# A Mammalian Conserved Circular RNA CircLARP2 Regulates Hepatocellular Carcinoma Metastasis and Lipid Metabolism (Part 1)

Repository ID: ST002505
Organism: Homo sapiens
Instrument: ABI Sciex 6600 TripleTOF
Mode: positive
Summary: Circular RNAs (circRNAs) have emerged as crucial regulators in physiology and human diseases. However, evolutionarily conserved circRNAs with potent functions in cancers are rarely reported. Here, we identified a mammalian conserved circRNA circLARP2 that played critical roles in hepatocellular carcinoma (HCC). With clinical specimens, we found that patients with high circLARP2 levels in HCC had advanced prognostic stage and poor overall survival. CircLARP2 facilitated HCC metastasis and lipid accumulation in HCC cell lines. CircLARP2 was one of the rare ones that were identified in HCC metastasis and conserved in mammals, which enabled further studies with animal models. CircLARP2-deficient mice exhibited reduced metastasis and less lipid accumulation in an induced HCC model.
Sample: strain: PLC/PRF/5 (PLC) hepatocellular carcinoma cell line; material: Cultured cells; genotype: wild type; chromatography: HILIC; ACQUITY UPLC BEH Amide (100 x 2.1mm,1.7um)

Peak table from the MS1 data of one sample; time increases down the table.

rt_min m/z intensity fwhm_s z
6.86 171.076 1.6e4 5 1
6.86 326.096 1.1e4 4 -
6.86 430.228 3.6e3 7 1
6.86 367.066 3.6e3 5 -
6.86 233.112 3.0e3 5 -
6.86 259.115 2.6e3 5 -
6.86 342.069 2.4e3 4 -
6.87 162.076 9.8e3 5 1
6.87 144.065 8.4e3 5 -
6.87 241.079 5.7e3 5 -
6.87 116.070 3.8e3 84 -
6.87 202.070 3.4e3 6 -
6.89 229.117 7.7e3 6 1
6.89 497.145 3.9e3 5 1
6.89 463.607 2.3e3 3 -
6.89 513.117 2.1e3 7 -
6.90 363.185 1.0e4 5 -
6.90 636.083 6.2e3 4 1
6.90 385.167 2.4e3 6 -
6.90 374.212 2.2e3 8 -
6.90 401.144 2.1e3 7 -
6.91 329.148 2.6e3 9 -
6.91 201.086 2.2e3 5 -
6.91 201.015 1.8e3 15 -
6.93 227.113 1.6e4 11 1
6.93 377.055 1.3e4 5 1
6.93 393.028 5.1e3 5 -
6.93 249.095 4.9e3 5 -
6.93 265.069 3.5e3 9 1
6.93 357.072 3.3e3 4 -
6.93 612.070 3.3e3 5 1
6.93 210.086 2.6e3 11 -
6.93 250.093 2.4e3 38 -
6.94 415.141 8.5e3 5 -
6.94 431.116 5.1e3 4 -
6.94 274.067 4.3e3 9 -
6.94 171.095 3.5e3 11 -
6.94 527.154 2.7e3 5 -
6.94 393.159 2.0e3 4 -
6.95 452.092 3.4e3 5 2
6.96 331.108 6.3e3 14 1
6.96 347.084 5.7e3 12 -
6.96 292.185 3.4e3 9 -
6.96 309.128 3.0e3 12 -
6.96 260.170 2.6e3 27 -
6.98 389.176 6.9e3 5 1
6.98 261.143 4.7e3 5 -
6.98 274.174 2.2e3 5 -
6.99 367.065 2.4e3 8 -
6.99 516.187 2.1e3 5 -
6.99 276.165 2.0e3 16 -
7.00 417.206 1.9e3 7 -
7.00 484.742 1.8e3 5 -
7.00 310.176 1.8e3 9 -
7.02 188.175 1.0e4 58 -
7.02 447.216 4.3e3 5 1
7.02 242.040 3.3e3 8 -
7.02 662.323 2.6e3 4 2
7.02 233.111 1.8e3 9 -
7.03 271.090 1.3e4 6 1
7.03 231.096 1.2e4 7 -
7.03 260.053 1.1e4 7 1
7.03 120.065 9.7e3 8 -
7.03 445.152 6.5e3 5 -
7.03 282.034 5.8e3 7 1
7.03 173.020 2.7e3 8 -
7.03 106.049 2.6e3 8 -
7.03 423.170 2.6e3 3 1
7.03 691.831 2.5e3 4 2
7.03 232.081 2.2e3 6 -
7.03 460.235 1.8e3 6 -
7.04 486.177 5.6e3 5 -
7.04 461.126 3.4e3 5 -
7.04 419.188 2.4e3 4 1
7.04 502.151 2.3e3 4 -
7.04 417.269 2.2e3 6 1
7.05 652.079 8.2e3 4 1
7.05 246.155 5.0e3 20 -
7.05 495.179 4.3e3 5 1
7.05 287.063 4.0e3 7 -
7.05 717.868 2.8e3 8 2
7.05 262.150 2.8e3 20 -
7.05 674.060 2.5e3 4 -
7.05 674.657 2.2e3 13 -
7.05 511.150 2.1e3 5 -
7.05 176.121 1.8e3 38 -
7.07 605.308 6.5e3 7 2
7.07 298.097 2.5e3 15 -
7.08 187.070 4.3e3 5 -
7.08 666.992 3.9e3 12 3
7.08 346.170 1.9e3 5 -
7.09 243.037 6.9e3 5 -
7.09 361.170 5.9e3 5 1
7.09 666.999 4.3e3 10 3
7.09 222.028 2.2e3 13 -
7.09 397.141 2.1e3 5 -
7.11 188.055 1.2e4 7 1
7.11 142.049 5.1e3 7 -
7.11 306.128 4.3e3 9 1
7.11 546.197 4.0e3 5 1
7.11 685.279 3.9e3 29 1
7.11 76.038 3.4e3 7 -
7.11 152.030 2.5e3 7 -
7.11 317.077 2.4e3 6 -
7.11 674.322 2.3e3 17 1
7.11 328.109 2.1e3 9 -
7.11 562.172 2.0e3 5 -
7.12 267.093 2.5e3 5 -
7.12 303.178 2.3e3 15 -
7.12 159.076 1.8e3 8 -
7.12 399.184 1.8e3 3 -
7.13 373.217 2.7e3 13 -
7.13 400.145 2.5e3 35 -
7.14 575.214 7.2e3 5 1
7.16 329.190 4.2e3 10 1
7.16 391.181 2.6e3 6 -
7.17 502.172 4.4e3 5 -
7.17 412.112 3.2e3 5 -
7.17 931.444 2.9e3 6 1
7.17 403.192 2.3e3 4 -
7.18 429.155 5.1e3 5 -
7.18 582.245 2.9e3 4 1
7.18 367.064 2.5e3 16 -
7.18 451.600 2.2e3 4 -
7.18 761.193 2.1e3 5 -
7.18 560.076 1.9e3 5 -
7.18 257.073 1.9e3 6 -
7.18 407.174 1.8e3 6 -
7.20 267.023 1.6e4 10 1
7.20 472.163 1.2e4 4 1
7.20 433.201 8.8e3 5 1
7.20 479.244 6.1e3 7 1
7.20 336.005 4.7e3 6 -
7.20 488.134 3.9e3 5 1
7.20 261.154 2.4e3 8 -
7.20 342.167 1.9e3 7 -
7.21 320.033 1.2e4 6 1
7.21 213.014 7.3e3 20 1
7.21 284.082 4.7e3 5 -
7.21 289.003 3.4e3 9 -
7.21 374.213 2.3e3 15 -
7.21 206.056 2.0e3 13 -
7.22 399.143 1.2e4 41 -
7.22 318.175 3.2e3 20 -
7.22 307.098 3.1e3 5 -
7.22 901.520 2.8e3 5 1
7.22 359.202 2.5e3 17 -
7.22 323.074 2.2e3 4 -
7.22 849.365 2.0e3 2 -
7.22 596.260 1.9e3 5 -
7.22 375.219 1.9e3 6 -
7.22 232.139 1.9e3 6 -
7.24 752.315 3.5e3 4 -
7.24 517.257 2.1e3 4 -
7.25 827.382 4.0e3 5 1
7.25 810.129 3.6e3 5 1
7.25 358.205 2.1e3 8 -
7.25 389.165 1.9e3 5 -
7.26 285.118 1.2e4 7 -
7.26 276.118 8.4e3 9 1
7.26 505.234 4.4e3 5 1
7.26 580.022 4.2e3 4 -
7.26 451.267 2.9e3 9 -
7.26 267.106 2.5e3 7 -
7.26 405.568 2.3e3 5 -
7.26 373.169 2.1e3 5 -
7.27 686.095 1.1e4 4 1
7.27 262.050 9.0e3 4 1
7.27 221.075 4.3e3 6 -
7.27 286.663 3.1e3 5 -
7.27 546.038 3.1e3 5 -
7.27 336.140 2.5e3 8 -
7.27 724.079 2.4e3 4 -
7.27 288.119 2.3e3 7 -
7.27 516.314 2.1e3 4 -
7.27 702.070 2.1e3 4 -
7.27 361.134 2.0e3 10 -
7.27 399.183 1.9e3 7 -
7.29 250.093 1.3e4 4 1
7.29 248.088 9.4e3 5 -
7.29 235.090 8.8e3 7 1
7.29 375.186 7.8e3 3 -
7.29 329.144 5.9e3 14 1
7.29 801.443 4.0e3 4 1
7.29 305.145 3.3e3 5 -
7.29 171.095 3.3e3 11 -
7.29 807.393 3.2e3 5 1
7.29 280.095 2.7e3 6 -
7.29 365.133 2.7e3 6 -
7.29 286.660 2.3e3 7 -
7.29 620.073 2.2e3 3 -
7.30 248.085 1.0e4 5 -
7.30 444.090 6.1e3 4 -
7.30 133.060 4.8e3 7 -
7.30 258.663 4.4e3 12 -
7.30 652.050 2.7e3 3 -
7.30 308.089 2.7e3 6 -
7.30 488.281 2.6e3 5 -
7.30 662.053 2.2e3 5 -
7.30 296.118 2.2e3 8 -
